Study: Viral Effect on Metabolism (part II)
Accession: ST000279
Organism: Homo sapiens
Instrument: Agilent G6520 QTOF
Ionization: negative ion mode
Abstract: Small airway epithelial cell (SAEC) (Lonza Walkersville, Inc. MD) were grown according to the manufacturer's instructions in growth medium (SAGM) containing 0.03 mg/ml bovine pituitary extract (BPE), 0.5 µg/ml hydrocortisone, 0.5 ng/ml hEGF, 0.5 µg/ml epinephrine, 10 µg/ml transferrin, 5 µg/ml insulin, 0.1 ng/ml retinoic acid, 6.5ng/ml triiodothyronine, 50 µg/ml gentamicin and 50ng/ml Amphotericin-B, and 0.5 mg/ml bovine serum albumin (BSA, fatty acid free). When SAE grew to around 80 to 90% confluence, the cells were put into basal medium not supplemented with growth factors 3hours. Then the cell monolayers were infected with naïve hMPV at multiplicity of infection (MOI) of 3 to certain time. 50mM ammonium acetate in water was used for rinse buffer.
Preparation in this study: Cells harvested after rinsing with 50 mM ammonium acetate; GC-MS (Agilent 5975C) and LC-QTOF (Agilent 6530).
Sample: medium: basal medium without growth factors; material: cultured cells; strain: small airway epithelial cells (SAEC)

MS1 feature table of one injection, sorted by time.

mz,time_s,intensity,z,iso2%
235.179,969,8.5e2,-,-
280.986,969,8.3e2,-,-
247.058,970,1.6e3,-,-
335.036,970,1.3e3,-,-
156.946,970,1.1e3,-,-
583.351,970,1.0e3,-,-
292.894,970,9.5e2,-,-
448.267,971,1.4e3,-,-
276.223,971,1.2e3,-,-
391.246,971,9.0e2,-,-
235.110,971,8.2e2,-,-
174.058,974,1.1e3,-,-
489.289,974,9.3e2,-,-
477.332,974,8.8e2,-,-
463.297,975,1.4e3,-,-
194.942,975,1.4e3,-,-
624.408,975,1.1e3,-,-
176.981,975,8.1e2,-,-
460.309,975,8.0e2,-,-
423.281,977,1.1e3,-,-
384.011,977,1.1e3,-,-
409.280,977,8.6e2,-,-
423.277,979,1.1e3,-,-
512.082,979,9.5e2,-,-
263.034,979,7.9e2,-,-
193.054,980,2.0e3,-,-
255.028,980,8.8e2,-,-
242.966,982,1.4e3,-,-
364.235,982,1.1e3,-,-
369.021,983,1.6e3,-,-
419.270,983,9.1e2,-,-
489.300,983,8.3e2,-,-
375.007,983,8.1e2,-,-
226.993,984,2.0e3,-,-
122.133,984,1.4e3,-,-
463.288,985,1.3e3,-,-
168.027,985,1.1e3,-,-
247.062,987,1.5e3,-,-
313.055,988,1.4e3,-,-
460.310,988,8.4e2,-,-
418.248,988,7.9e2,-,-
138.977,989,9.1e2,-,-
254.008,990,1.7e3,-,-
463.297,990,1.4e3,1,-
477.334,990,8.1e2,-,-
365.235,991,1.3e3,-,-
133.005,991,9.0e2,-,-
609.352,992,1.2e3,-,-
329.030,993,1.3e3,-,-
133.000,993,1.1e3,-,-
474.287,993,8.0e2,-,-
1030.013,994,1.8e3,-,-
247.059,994,1.7e3,-,-
188.939,994,1.4e3,-,-
281.248,994,1.2e3,-,-
414.252,994,1.1e3,-,-
957.968,994,9.6e2,-,-
624.403,994,9.0e2,-,-
389.268,995,8.9e2,-,-
565.325,995,8.8e2,-,-
176.929,996,8.0e2,-,-
431.272,996,7.9e2,-,-
156.945,997,1.1e3,-,-
489.289,997,1.0e3,-,-
230.990,998,9.2e2,-,-
417.269,998,8.7e2,-,-
755.458,998,8.6e2,-,-
365.231,999,1.3e3,-,-
391.252,999,1.1e3,-,-
419.271,999,9.9e2,-,-
199.169,1000,8.7e2,-,-
198.954,1002,8.8e2,-,-
329.029,1002,8.6e2,-,-
318.261,1003,1.3e3,-,-
608.379,1004,8.0e2,-,-
404.234,1004,8.0e2,-,-
365.238,1005,1.1e3,-,-
323.039,1006,1.9e3,-,-
230.994,1006,9.3e2,-,-
605.998,1007,1.0e3,-,-
78.960,1008,1.7e3,-,-
196.929,1008,9.2e2,-,-
505.260,1008,8.6e2,-,-
176.931,1008,8.4e2,-,-
234.915,1009,1.1e3,-,-
291.030,1009,9.8e2,-,-
257.924,1009,8.9e2,-,-
489.293,1009,8.7e2,-,-
474.290,1009,8.5e2,-,-
295.001,1009,8.0e2,-,-
284.267,1010,1.6e3,-,-
137.025,1010,9.7e2,-,-
582.370,1014,2.0e3,-,-
463.290,1014,1.4e3,-,-
118.952,1014,1.2e3,-,-
490.310,1014,9.8e2,-,-
255.025,1014,8.6e2,-,-
625.395,1014,8.0e2,-,-
531.271,1015,9.9e2,-,-
318.264,1016,9.9e2,-,-
624.408,1016,9.2e2,-,-
565.318,1016,8.0e2,-,-
431.279,1017,8.4e2,-,-
280.984,1019,8.8e2,-,-
285.044,1020,1.3e3,-,-
487.281,1020,9.2e2,-,-
230.986,1020,9.0e2,-,-
181.003,1020,8.5e2,-,-
406.248,1020,8.0e2,-,-
489.281,1021,1.2e3,-,-
247.057,1022,2.0e3,-,-
193.054,1022,1.7e3,-,-
292.891,1022,1.1e3,-,-
257.925,1022,8.7e2,-,-
583.346,1023,1.1e3,-,-
133.002,1024,8.0e2,-,-
463.296,1025,1.5e3,-,-
347.211,1025,1.2e3,-,-
417.269,1025,9.3e2,-,-
284.266,1026,1.5e3,-,-
592.331,1026,7.9e2,-,-
210.918,1027,9.5e2,-,-
421.989,1029,1.9e3,-,-
747.089,1029,1.6e3,-,-
448.272,1029,1.4e3,-,-
337.233,1029,9.5e2,-,-
150.042,1030,1.3e3,-,-
297.202,1030,9.8e2,-,-
249.018,1031,1.7e3,-,-
466.025,1031,1.1e3,-,-
210.996,1031,7.9e2,-,-
234.918,1031,7.8e2,-,-
259.019,1033,9.2e2,-,-
272.884,1033,9.0e2,-,-
198.954,1034,1.3e3,-,-
419.271,1034,9.9e2,-,-
499.276,1034,8.1e2,-,-
423.275,1035,1.4e3,-,-
116.928,1035,1.0e3,-,-
605.998,1035,8.7e2,-,-
460.308,1036,8.3e2,-,-
176.927,1037,1.1e3,-,-
409.279,1037,8.9e2,-,-
337.232,1038,9.2e2,-,-
474.289,1038,8.3e2,-,-
565.323,1039,9.7e2,-,-
599.378,1040,1.9e3,-,-
418.249,1040,1.1e3,-,-
463.290,1041,1.4e3,-,-
292.889,1041,8.5e2,-,-
180.994,1041,8.4e2,-,-
291.216,1041,7.9e2,-,-
98.952,1042,1.0e3,-,-
404.232,1042,1.0e3,-,-
196.996,1042,8.5e2,-,-
450.315,1043,1.9e3,1,-
208.935,1043,9.2e2,-,-
249.015,1044,1.8e3,-,-
423.278,1044,1.1e3,-,-
489.291,1044,1.0e3,-,-
132.999,1044,1.0e3,-,-
116.999,1044,7.9e2,-,-
475.299,1045,1.1e3,-,-
204.913,1046,1.5e3,-,-
210.918,1046,8.6e2,-,-
234.922,1046,8.5e2,-,-
174.059,1047,1.4e3,-,-
364.238,1048,1.7e3,-,-
318.261,1048,1.4e3,-,-
186.993,1048,1.1e3,-,-
415.278,1048,8.8e2,-,-
198.956,1049,1.1e3,-,-
134.972,1049,9.0e2,-,-
209.070,1050,1.1e3,-,-
192.069,1050,9.2e2,-,-
325.021,1050,8.4e2,-,-
487.281,1051,9.9e2,-,-
474.284,1051,8.4e2,-,-
336.900,1052,1.3e3,-,-
253.020,1053,1.5e3,-,-
583.341,1053,1.2e3,-,-
461.290,1054,1.5e3,-,-
285.046,1054,1.4e3,-,-
297.202,1054,8.9e2,-,-
155.946,1055,1.8e3,-,-
263.037,1055,9.0e2,-,-
592.327,1055,8.5e2,-,-
284.266,1056,1.7e3,-,-
292.892,1056,1.5e3,-,-
276.222,1056,1.4e3,-,-
132.936,1056,1.3e3,-,-
175.163,1056,1.0e3,-,-
445.289,1056,9.3e2,-,-
249.022,1057,1.6e3,-,-
235.181,1057,1.2e3,-,-
489.281,1058,1.2e3,-,-
156.947,1059,1.8e3,-,-
336.897,1059,1.5e3,-,-
609.351,1059,1.4e3,-,-
133.010,1059,8.7e2,-,-
208.934,1059,7.9e2,-,-
198.953,1060,1.1e3,-,-
409.279,1060,1.0e3,-,-
257.925,1060,8.8e2,-,-
284.269,1061,1.2e3,-,-
286.911,1061,1.1e3,-,-
477.331,1061,1.0e3,-,-
417.271,1061,8.6e2,-,-
582.370,1062,1.8e3,-,-
391.250,1062,1.2e3,-,-
624.406,1064,9.7e2,-,-
138.978,1065,1.2e3,-,-
156.945,1065,1.1e3,-,-
591.335,1065,9.9e2,-,-
419.275,1065,9.9e2,-,-
304.170,1066,1.0e3,-,-
632.959,1066,8.5e2,-,-
595.004,1067,1.9e3,1,-
574.996,1067,1.1e3,-,-
400.972,1067,8.0e2,-,-
352.993,1068,1.3e3,-,-
278.990,1068,1.1e3,-,-
360.980,1068,1.1e3,-,-
210.919,1068,8.0e2,-,-
559.051,1068,8.0e2,-,-
195.049,1069,2.0e3,-,-
610.979,1069,1.3e3,1,-
374.975,1069,1.2e3,-,-
259.023,1069,8.6e2,-,-
456.971,1069,8.2e2,-,-
416.956,1069,8.1e2,-,-
521.029,1069,7.9e2,-,-
199.000,1070,2.0e3,-,-
365.233,1070,1.3e3,-,-
297.200,1070,1.2e3,-,-
1034.991,1070,1.0e3,-,-
409.275,1070,8.6e2,-,-
131.032,1071,9.8e2,-,-
324.998,1071,8.0e2,-,-
333.020,1072,1.0e3,-,-
199.041,1073,1.8e3,-,-
174.058,1073,1.3e3,-,-
90.019,1073,9.1e2,-,-
489.022,1074,9.9e2,-,-
467.043,1074,8.5e2,-,-
219.015,1075,1.2e3,-,-
199.170,1075,8.0e2,-,-
152.045,1076,1.2e3,-,-
477.329,1077,9.1e2,-,-
1177.237,1077,8.0e2,-,-
431.111,1078,1.9e3,1,-
273.002,1078,9.2e2,-,-
420.997,1078,8.9e2,-,-
230.984,1078,8.7e2,-,-
228.028,1079,2.0e3,-,-
380.976,1079,1.2e3,-,-
416.097,1079,8.8e2,-,-
271.078,1079,7.9e2,-,-
820.042,1080,2.1e3,1,-
271.033,1080,1.6e3,-,-
978.057,1080,1.0e3,-,-
234.984,1080,9.2e2,-,-
994.033,1080,9.0e2,-,-
408.010,1081,2.0e3,-,-
802.027,1081,1.8e3,-,-
996.011,1081,1.7e3,-,-
972.053,1081,1.7e3,-,-
411.074,1081,1.5e3,1,-
174.053,1081,1.3e3,-,-
1086.093,1081,1.3e3,1,-
761.046,1081,1.2e3,2,-
544.048,1081,1.2e3,-,-
424.095,1081,8.8e2,-,-
241.978,1081,8.8e2,-,-
540.053,1081,8.6e2,-,-
484.964,1082,1.7e3,-,-
194.989,1082,1.7e3,-,-
236.978,1082,1.6e3,-,-
426.020,1082,1.3e3,-,-
643.001,1082,1.1e3,1,-
846.042,1082,1.1e3,-,-
786.031,1082,9.9e2,-,-
393.063,1082,8.9e2,-,-
407.024,1082,8.6e2,-,-
340.017,1083,1.9e3,-,-
130.023,1083,1.0e3,-,-
750.053,1083,9.1e2,-,-
227.201,1084,1.3e3,-,-
842.020,1084,1.0e3,1,-
115.076,1084,8.7e2,-,-
290.966,1084,8.5e2,-,-
112.986,1085,8.6e2,-,-
664.984,1085,8.0e2,-,-
514.035,1086,1.9e3,-,-
881.025,1086,1.3e3,-,-
232.927,1086,1.2e3,-,-
118.023,1087,9.3e2,-,-
479.062,1088,1.5e3,-,-
114.926,1088,8.8e2,-,-
489.279,1088,8.5e2,-,-
955.974,1089,1.7e3,-,-
968.007,1089,1.4e3,-,-
276.223,1090,9.9e2,-,-
198.954,1090,9.6e2,-,-
609.356,1090,8.8e2,-,-
300.918,1092,7.8e2,-,-
373.976,1093,1.0e3,-,-
240.975,1093,9.5e2,-,-
452.895,1094,9.7e2,-,-
209.066,1094,8.2e2,-,-
284.937,1095,1.6e3,-,-
446.895,1095,9.0e2,-,-
461.009,1096,1.5e3,-,-
384.996,1096,1.5e3,-,-
602.901,1096,1.3e3,-,-
477.069,1096,1.1e3,-,-
224.942,1096,1.0e3,-,-
405.035,1096,1.0e3,-,-
638.893,1096,9.8e2,-,-
300.920,1096,7.9e2,-,-
616.909,1097,2.0e3,-,-
383.030,1097,1.6e3,-,-
444.913,1097,1.4e3,-,-
529.016,1097,1.2e3,-,-
436.924,1097,1.0e3,-,-
377.991,1097,9.1e2,-,-
789.210,1097,8.6e2,-,-
379.037,1098,1.8e3,-,-
351.008,1098,1.4e3,-,-
452.901,1098,1.1e3,-,-
270.949,1098,1.1e3,-,-
314.957,1098,1.0e3,-,-
306.921,1098,8.1e2,-,-
365.938,1099,1.7e3,-,-
419.046,1099,1.3e3,-,-
563.016,1099,1.1e3,-,-
348.926,1099,1.0e3,-,-
454.882,1099,7.9e2,-,-
234.915,1100,1.6e3,-,-
193.045,1100,1.5e3,-,-
418.915,1100,1.5e3,-,-
341.953,1100,1.1e3,-,-
210.980,1100,8.7e2,-,-
227.201,1101,1.3e3,-,-
417.093,1101,1.1e3,-,-
362.944,1102,1.6e3,-,-
388.915,1102,9.1e2,-,-
364.236,1104,1.5e3,-,-
284.267,1105,1.6e3,-,-
391.247,1105,1.2e3,-,-
327.019,1105,8.3e2,-,-
419.271,1106,1.0e3,-,-
908.053,1106,9.3e2,-,-
706.991,1106,8.0e2,-,-
188.939,1106,7.9e2,-,-
156.947,1107,1.6e3,-,-
193.053,1107,1.5e3,-,-
143.108,1107,1.5e3,-,-
583.344,1107,1.0e3,1,-
292.890,1108,1.7e3,-,-
174.058,1108,1.3e3,-,-
209.070,1108,1.1e3,-,-
208.935,1108,9.1e2,-,-
608.383,1108,8.7e2,-,-
204.911,1109,1.1e3,-,-
409.278,1109,9.9e2,-,-
624.405,1109,8.9e2,-,-
416.270,1110,1.8e3,1,-
249.018,1110,1.6e3,-,-
336.899,1110,1.5e3,-,-
192.069,1110,1.0e3,-,-
198.955,1110,9.6e2,-,-
155.947,1111,1.8e3,-,-
247.055,1111,1.8e3,-,-
391.252,1111,1.3e3,-,-
463.293,1111,1.2e3,-,-
286.910,1111,1.2e3,-,-
132.936,1111,1.2e3,-,-
1062.020,1111,1.0e3,-,-
275.103,1111,8.5e2,-,-
155.957,1114,1.9e3,-,-
463.319,1114,1.5e3,-,-
174.070,1114,1.2e3,-,-
192.914,1114,1.2e3,-,-
409.301,1114,1.0e3,-,-
156.957,1115,1.8e3,-,-
432.294,1115,1.2e3,-,-
416.292,1116,1.9e3,-,-
157.134,1116,1.8e3,-,-
253.037,1116,1.6e3,-,-
391.273,1116,1.3e3,-,-
59.019,1116,1.3e3,-,-
187.014,1116,1.2e3,-,-
132.946,1116,1.2e3,-,-
143.117,1116,1.1e3,-,-
450.336,1117,1.8e3,-,-
292.907,1117,1.8e3,-,-
461.309,1117,1.3e3,-,-
286.928,1117,1.2e3,-,-
414.273,1117,9.1e2,-,-
